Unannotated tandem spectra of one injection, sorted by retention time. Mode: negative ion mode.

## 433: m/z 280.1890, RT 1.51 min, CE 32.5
59.012 18
60.016 7
61.017 15
62.020 2
136.019 1
205.160 1
206.163 3
207.166 2
208.168 3
234.194 3
235.197 1
236.178 1
236.200 3
267.317 1
280.190 100

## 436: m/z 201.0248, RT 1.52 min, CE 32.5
59.012 100
92.101 3
99.924 8
157.034 7
158.892 6
159.014 4
201.025 15

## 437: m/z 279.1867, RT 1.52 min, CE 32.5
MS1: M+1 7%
59.012 26
60.016 6
61.017 9
205.159 2
206.162 2
207.166 5
223.123 1
235.197 4
258.947 1
279.187 100

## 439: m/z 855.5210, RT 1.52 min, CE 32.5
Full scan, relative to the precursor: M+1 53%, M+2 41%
159.014 47
213.264 26
224.935 33
277.181 51
328.023 24
344.070 28
377.661 25
506.525 26
577.336 59
855.526 100

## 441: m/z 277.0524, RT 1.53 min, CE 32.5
59.012 100
170.063 4
172.819 4
205.159 23
221.118 4
233.192 18

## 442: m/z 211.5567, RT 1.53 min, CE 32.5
53.032 5
71.098 4
92.102 6
109.065 20
111.080 24
122.867 5
124.036 5
131.080 6
154.063 56
167.143 100

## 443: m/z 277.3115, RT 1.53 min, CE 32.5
59.012 100
92.097 2
92.102 2
205.159 27
212.023 2
221.118 2
233.190 20

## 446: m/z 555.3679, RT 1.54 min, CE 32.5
75.078 71
81.946 83
116.997 80
277.178 92
280.137 91
306.176 100
397.954 98
502.492 84

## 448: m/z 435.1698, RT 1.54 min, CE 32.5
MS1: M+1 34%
59.012 25
67.958 7
92.103 9
277.183 9
294.855 9
337.723 7
375.149 100
380.250 8

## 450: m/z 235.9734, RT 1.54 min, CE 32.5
59.012 100
60.016 2
92.101 1
191.983 7
208.949 5
235.974 1

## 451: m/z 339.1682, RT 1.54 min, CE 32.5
50.922 7
61.987 100
66.315 6
74.426 6
92.098 8
97.351 6

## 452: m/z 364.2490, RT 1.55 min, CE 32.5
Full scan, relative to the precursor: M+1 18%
59.012 100
62.070 4
104.070 6
146.081 21
364.249 81

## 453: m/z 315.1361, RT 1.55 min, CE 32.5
92.100 5
117.024 4
231.175 6
235.292 4
315.137 100

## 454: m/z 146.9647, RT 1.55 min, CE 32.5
61.987 100

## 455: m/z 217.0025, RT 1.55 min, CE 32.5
54.068 1
59.012 100
61.987 4
74.892 1
91.113 1
93.933 1
132.981 2
170.887 3
174.992 41
217.002 20

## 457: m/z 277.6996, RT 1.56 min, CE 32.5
59.012 100
138.072 3
205.159 25
233.191 17

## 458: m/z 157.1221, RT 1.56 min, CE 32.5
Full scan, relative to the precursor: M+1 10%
52.069 1
59.012 13
71.049 1
92.102 1
98.938 3
113.096 3
113.155 1
113.925 10
114.933 2
130.869 1
139.075 1
157.122 100

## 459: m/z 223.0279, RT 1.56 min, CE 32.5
59.012 3
61.987 3
74.989 3
129.962 2
136.001 3
141.016 3
149.008 5
199.807 3
223.028 100

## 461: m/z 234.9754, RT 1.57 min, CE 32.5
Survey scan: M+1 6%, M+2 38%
59.012 100
90.932 1
148.938 3
207.951 6

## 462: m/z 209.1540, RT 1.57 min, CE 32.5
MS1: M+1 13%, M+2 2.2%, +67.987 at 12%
97.909 1
158.985 1
169.997 1
209.154 100

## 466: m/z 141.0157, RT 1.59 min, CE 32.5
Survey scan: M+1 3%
59.012 100

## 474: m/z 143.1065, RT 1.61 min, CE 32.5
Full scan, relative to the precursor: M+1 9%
57.992 1
59.012 3
61.016 1
71.049 2
83.049 2
85.003 14
99.080 3
115.919 4
125.060 2
143.107 100

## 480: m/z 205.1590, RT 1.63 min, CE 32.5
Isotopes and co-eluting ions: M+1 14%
65.994 4
74.921 4
76.051 4
153.083 5
162.893 14
205.159 100

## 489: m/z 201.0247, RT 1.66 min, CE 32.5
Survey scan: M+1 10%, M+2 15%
59.012 100
92.102 1
99.925 1
157.034 9
159.014 2
201.025 16

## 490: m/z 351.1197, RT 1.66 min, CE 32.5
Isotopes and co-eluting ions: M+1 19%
84.970 7
106.858 8
153.005 10
183.004 75
220.842 8
283.051 10
351.120 100

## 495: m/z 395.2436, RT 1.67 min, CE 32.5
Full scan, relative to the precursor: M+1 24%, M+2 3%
58.020 4
59.012 100
92.112 5
135.065 14
177.076 8
277.181 31
286.903 5
378.763 5
385.836 6
395.243 26

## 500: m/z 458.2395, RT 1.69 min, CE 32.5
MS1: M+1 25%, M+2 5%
61.987 100

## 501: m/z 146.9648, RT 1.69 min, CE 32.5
61.987 100
92.100 2
128.229 1
143.773 1

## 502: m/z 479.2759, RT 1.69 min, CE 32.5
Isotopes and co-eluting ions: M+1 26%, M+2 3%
59.012 6
83.024 100
83.053 4
86.073 4
92.101 12
231.936 5
247.167 5
265.102 5
301.887 5

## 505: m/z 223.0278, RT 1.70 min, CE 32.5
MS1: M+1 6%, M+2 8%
59.012 6
61.347 3
105.349 4
134.455 4
141.621 4
187.575 5
223.028 100

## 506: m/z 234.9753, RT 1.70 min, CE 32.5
59.012 100
92.101 2
106.927 1
131.972 2
148.938 3
174.954 1
175.962 2
207.951 7
234.975 1

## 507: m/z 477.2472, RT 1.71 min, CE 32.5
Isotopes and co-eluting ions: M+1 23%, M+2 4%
59.012 79
92.102 9
135.066 16
177.076 11
217.056 6
277.180 26
299.163 8
344.763 6
359.171 11
395.244 100

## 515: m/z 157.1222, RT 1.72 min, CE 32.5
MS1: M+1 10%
59.012 12
81.044 2
85.064 1
97.930 1
98.938 5
113.096 4
113.925 18
114.933 2
150.876 2
157.122 100

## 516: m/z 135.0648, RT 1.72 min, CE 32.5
70.964 46
74.043 41
75.950 42
92.099 82
93.033 100
93.092 47
99.924 52

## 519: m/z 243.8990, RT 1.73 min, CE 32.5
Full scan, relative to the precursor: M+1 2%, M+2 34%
61.987 100
74.072 2
115.919 5
197.905 37
243.899 16

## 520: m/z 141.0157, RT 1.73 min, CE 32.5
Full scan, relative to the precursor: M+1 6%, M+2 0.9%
59.012 100

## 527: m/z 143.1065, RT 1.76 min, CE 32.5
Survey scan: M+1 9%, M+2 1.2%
57.992 1
59.012 3
61.017 1
71.049 2
83.049 2
85.003 12
85.028 1
88.054 1
97.064 2
99.080 4
115.919 5
125.034 1
125.059 1
130.836 1
143.107 100

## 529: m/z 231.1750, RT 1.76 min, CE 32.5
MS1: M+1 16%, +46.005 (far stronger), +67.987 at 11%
59.012 3
92.102 2
231.175 100

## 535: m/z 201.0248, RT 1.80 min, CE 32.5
59.012 100
92.100 1
99.925 2
157.035 8
159.014 3
201.025 15

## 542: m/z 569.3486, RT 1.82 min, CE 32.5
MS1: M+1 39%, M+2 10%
214.102 12
378.118 11
413.672 12
434.319 100
435.328 29

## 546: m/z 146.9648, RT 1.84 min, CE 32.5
61.987 100

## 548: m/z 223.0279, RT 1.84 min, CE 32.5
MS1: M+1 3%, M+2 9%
59.012 6
61.987 5
74.989 5
92.101 6
223.028 100

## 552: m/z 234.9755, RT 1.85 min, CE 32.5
59.012 100
92.102 2
102.932 1
131.971 2
148.938 3
175.961 1
207.951 6
234.975 1

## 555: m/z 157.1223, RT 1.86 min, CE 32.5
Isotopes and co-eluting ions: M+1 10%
51.947 1
57.033 2
59.012 14
85.064 2
98.938 3
113.096 4
113.925 19
114.932 3
124.873 2
157.122 100

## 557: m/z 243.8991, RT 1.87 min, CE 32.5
54.000 2
61.987 100
63.958 2
92.099 2
100.933 2
115.919 3
151.912 2
197.906 33
243.899 16

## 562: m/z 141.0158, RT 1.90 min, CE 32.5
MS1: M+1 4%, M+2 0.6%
59.012 100

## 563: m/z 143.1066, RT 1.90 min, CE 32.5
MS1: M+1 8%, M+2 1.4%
51.967 1
59.012 4
83.049 2
85.003 16
99.080 4
115.919 4
143.107 100

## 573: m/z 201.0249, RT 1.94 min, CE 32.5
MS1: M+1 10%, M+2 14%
59.012 100
92.101 1
99.924 2
157.034 7
159.014 3
201.025 15

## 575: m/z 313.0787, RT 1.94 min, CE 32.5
67.933 3
74.989 15
91.021 100
93.000 6
186.043 4
265.889 4

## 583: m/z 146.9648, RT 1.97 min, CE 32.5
61.987 100

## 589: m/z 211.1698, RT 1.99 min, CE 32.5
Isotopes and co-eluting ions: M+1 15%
52.063 4
59.012 4
61.987 5
90.975 4
96.883 4
178.857 4
211.170 100

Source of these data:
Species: Homo sapiens
Acquired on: Thermo Q Exactive Orbitrap
Preparation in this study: 10 million reticulocytes extracted in cold MeOH:MeCN:H2O (5:3:2); UHPLC-MS on Thermo Q Exactive, positive and negative polarity, metabolomics and lipidomics; LipidSearch for lipids.
Method: lipidomics, negative mode
Material: cultured CD34+-derived reticulocytes
Extract: MeOH:MeCN:H2O (5:3:2)
Title: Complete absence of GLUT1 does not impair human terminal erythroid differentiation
